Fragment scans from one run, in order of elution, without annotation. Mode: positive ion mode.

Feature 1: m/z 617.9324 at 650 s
144.076  100% / 615.443  81% / 177.115  63% / 333.190  62% / 421.244  56% / 133.088  50% / 166.093  46% / 377.213  46% / 569.306  44%

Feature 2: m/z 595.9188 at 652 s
133.087  100% / 144.078  94% / 166.092  76% / 177.110  75% / 188.102  60% / 377.216  51% / 241.181  47% / 221.136  34% / 333.196  34% / 569.318  29% / 375.194  27%

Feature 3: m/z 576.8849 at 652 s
576.883  100% / 133.084  12% / 177.114  7%

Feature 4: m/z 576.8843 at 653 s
576.885  100% / 177.112  9% / 377.210  6% / 133.085  5% / 525.285  4%

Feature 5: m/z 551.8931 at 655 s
166.088  100% / 133.086  82% / 144.077  75% / 377.212  60% / 421.246  59% / 419.235  48% / 188.103  47% / 177.112  45% / 102.067  41% / 375.206  39% / 221.137  33% / 124.079  30% / 481.261  29% / 146.096  28% / 179.118  27%

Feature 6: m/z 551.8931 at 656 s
177.111  100% / 133.087  45% / 144.076  44% / 166.090  43% / 377.216  41% / 188.101  36% / 175.093  33% / 375.194  32% / 124.078  24% / 525.283  21%

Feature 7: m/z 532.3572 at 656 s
532.357  100% / 144.077  10% / 133.086  7% / 377.213  7% / 525.288  5% / 188.104  4% / 177.109  3% / 166.090  3%

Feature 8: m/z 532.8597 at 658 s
532.858  100% / 133.086  7% / 177.108  6% / 377.213  6% / 421.238  6% / 221.143  5% / 144.077  5%

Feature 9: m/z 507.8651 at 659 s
481.259  100% / 144.076  92% / 133.088  72% / 177.113  63% / 375.209  45% / 377.207  44% / 166.090  43% / 421.235  42% / 333.184  41% / 482.266  41% / 437.240  37%

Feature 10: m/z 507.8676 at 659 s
166.088  100% / 133.088  77% / 481.258  64% / 177.112  46% / 333.187  44% / 377.220  44% / 421.237  31% / 124.080  27% / 289.160  27% / 102.068  25%

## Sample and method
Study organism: Homo sapiens
Mass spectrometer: maXis
This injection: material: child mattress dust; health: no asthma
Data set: Mattress Dust
